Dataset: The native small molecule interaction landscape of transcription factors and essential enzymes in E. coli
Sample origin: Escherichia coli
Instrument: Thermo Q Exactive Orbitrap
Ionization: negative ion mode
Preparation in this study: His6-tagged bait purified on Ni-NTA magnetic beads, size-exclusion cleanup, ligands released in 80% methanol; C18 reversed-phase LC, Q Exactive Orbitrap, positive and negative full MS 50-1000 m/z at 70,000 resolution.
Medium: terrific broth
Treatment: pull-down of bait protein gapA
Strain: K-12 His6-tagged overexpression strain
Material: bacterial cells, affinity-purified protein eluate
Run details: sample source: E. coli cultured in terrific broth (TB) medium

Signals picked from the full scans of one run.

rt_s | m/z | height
127 | 134.060 | 1.1e4
128 | 668.762 | 2.2e4
128 | 271.228 | 1.3e4
129 | 366.843 | 1.7e4
129 | 211.170 | 1.6e4
129 | 538.779 | 1.5e4
129 | 137.096 | 1.3e4
129 | 216.903 | 1.3e4
131 | 125.899 | 1.7e4
131 | 270.215 | 1.6e4
131 | 402.006 | 1.2e4
133 | 123.055 | 1.2e4
134 | 149.933 | 1.3e4
136 | 856.672 | 1.4e4
137 | 215.905 | 4.0e4
137 | 281.878 | 3.0e4
137 | 239.871 | 1.3e4
137 | 221.118 | 1.2e4
137 | 209.154 | 1.2e4
137 | 186.121 | 1.1e4
138 | 240.887 | 4.0e4
138 | 130.925 | 2.3e4
140 | 121.069 | 1.3e4
140 | 142.899 | 1.1e4
140 | 125.899 | 1.1e4
141 | 120.080 | 1.3e4
141 | 109.941 | 1.2e4
141 | 247.170 | 1.1e4
142 | 192.925 | 1.8e4
142 | 134.023 | 1.3e4
142 | 223.097 | 1.3e4
142 | 1381.968 | 1.3e4
142 | 168.102 | 1.3e4
142 | 116.938 | 1.2e4
142 | 132.065 | 1.1e4
142 | 1281.973 | 1.1e4
143 | 179.107 | 1.2e4
145 | 242.883 | 1.5e4
145 | 168.910 | 1.1e4
145 | 239.201 | 1.1e4
146 | 193.923 | 1.5e4
146 | 297.134 | 1.1e4
147 | 200.894 | 2.4e4
147 | 134.922 | 1.4e4
147 | 205.086 | 1.1e4
149 | 162.076 | 2.6e4
149 | 239.059 | 1.4e4
149 | 242.212 | 1.2e4
150 | 207.102 | 1.8e4
150 | 234.932 | 1.3e4
150 | 172.974 | 1.2e4
150 | 282.875 | 1.1e4
151 | 341.288 | 1.7e4
151 | 402.006 | 1.5e4
151 | 186.084 | 1.3e4
151 | 142.899 | 1.1e4
154 | 321.870 | 1.8e4
154 | 386.845 | 1.6e4
154 | 558.780 | 1.4e4
155 | 452.817 | 1.4e4
155 | 147.044 | 1.3e4
155 | 640.779 | 1.1e4
155 | 180.066 | 1.0e4
156 | 125.899 | 1.6e4
156 | 304.900 | 1.1e4
156 | 221.118 | 1.0e4
157 | 355.340 | 1.4e4
157 | 109.941 | 1.1e4
159 | 134.060 | 1.1e4
160 | 149.080 | 1.2e4
161 | 169.069 | 1.2e4
161 | 484.849 | 1.1e4
163 | 116.024 | 1.2e4
163 | 286.002 | 1.1e4
165 | 178.071 | 4.8e4
165 | 134.045 | 1.4e4
165 | 179.107 | 1.2e4
165 | 196.024 | 1.1e4
165 | 132.995 | 1.0e4
166 | 356.001 | 1.3e4
166 | 107.049 | 1.2e4
168 | 293.175 | 1.5e4
168 | 119.049 | 9.4e3
169 | 118.050 | 3.2e4
169 | 224.077 | 3.2e4
170 | 209.154 | 1.3e4
172 | 125.899 | 1.8e4
172 | 157.013 | 1.2e4
172 | 166.022 | 9.8e3
172 | 130.094 | 9.6e3
174 | 158.992 | 1.6e4
174 | 286.002 | 1.3e4
174 | 132.995 | 1.1e4
174 | 281.139 | 1.0e4
175 | 149.096 | 1.4e4
175 | 181.013 | 1.1e4
175 | 244.985 | 9.2e3
178 | 367.881 | 1.3e4
179 | 125.899 | 2.8e4
179 | 1381.969 | 1.5e4
179 | 144.029 | 1.1e4
181 | 283.155 | 1.8e4
181 | 191.070 | 1.2e4
181 | 239.059 | 1.1e4
182 | 282.947 | 1.1e4
183 | 270.812 | 6.2e4
183 | 109.028 | 2.0e4
183 | 283.118 | 1.4e4
183 | 251.128 | 1.4e4
183 | 250.144 | 1.3e4
183 | 297.959 | 1.2e4
184 | 180.988 | 1.7e4
184 | 176.935 | 1.2e4
184 | 120.080 | 1.2e4
186 | 269.077 | 2.2e4
186 | 330.308 | 1.6e4
187 | 300.018 | 1.7e4
188 | 125.899 | 4.0e4
188 | 258.134 | 1.7e4
188 | 245.066 | 1.4e4
188 | 227.985 | 1.4e4
188 | 169.069 | 1.4e4
190 | 201.040 | 1.4e4
191 | 114.055 | 3.3e4
191 | 146.081 | 3.2e4
191 | 271.228 | 1.6e4
191 | 293.175 | 1.4e4
191 | 226.108 | 1.4e4
191 | 201.149 | 1.3e4
191 | 223.097 | 1.2e4
192 | 205.086 | 1.2e4
193 | 116.938 | 2.1e4
193 | 196.024 | 1.4e4
195 | 281.160 | 1.4e4
195 | 240.124 | 1.4e4
196 | 153.018 | 2.7e4
196 | 247.170 | 1.9e4
196 | 225.185 | 1.6e4
196 | 402.006 | 1.4e4
197 | 237.087 | 1.7e4
197 | 212.092 | 1.5e4
197 | 286.002 | 1.3e4
197 | 249.098 | 1.2e4
199 | 269.176 | 1.5e4
199 | 133.065 | 1.4e4
199 | 157.013 | 1.4e4
199 | 132.065 | 1.3e4
200 | 562.798 | 1.1e4
201 | 261.098 | 1.6e4
201 | 186.084 | 1.6e4
201 | 107.016 | 1.4e4
201 | 141.029 | 1.3e4
202 | 244.119 | 2.6e4
202 | 250.144 | 1.3e4
204 | 242.103 | 2.0e4
204 | 210.040 | 1.5e4
206 | 230.103 | 6.5e4
206 | 188.092 | 2.6e4
206 | 199.006 | 1.8e4
206 | 196.061 | 1.8e4
206 | 222.040 | 1.7e4
206 | 355.340 | 1.3e4
206 | 116.024 | 1.2e4
206 | 508.848 | 1.1e4
207 | 127.014 | 2.0e4
207 | 127.002 | 1.6e4
207 | 117.045 | 1.6e4
209 | 235.118 | 2.4e4
209 | 211.060 | 1.4e4
209 | 247.118 | 1.3e4
209 | 204.087 | 1.3e4
209 | 216.095 | 1.2e4
211 | 209.154 | 1.3e4
213 | 223.097 | 1.4e4
213 | 107.016 | 1.3e4
214 | 256.082 | 2.8e4
214 | 305.124 | 2.7e4
214 | 247.082 | 1.8e4
214 | 226.071 | 1.7e4
214 | 233.924 | 1.4e4
214 | 226.108 | 1.2e4
215 | 116.906 | 1.5e4
216 | 133.065 | 1.5e4
216 | 233.190 | 1.5e4
216 | 207.065 | 1.2e4
218 | 182.045 | 3.6e4
218 | 231.123 | 1.2e4
219 | 319.139 | 2.0e4
219 | 148.039 | 1.6e4
220 | 125.899 | 7.8e4
220 | 291.145 | 6.4e4
220 | 293.124 | 3.3e4
220 | 275.150 | 1.9e4
220 | 192.066 | 1.6e4
222 | 270.134 | 1.5e4
222 | 168.102 | 1.5e4
222 | 194.081 | 1.4e4
223 | 137.891 | 1.6e4
223 | 181.013 | 1.5e4
223 | 234.932 | 1.4e4
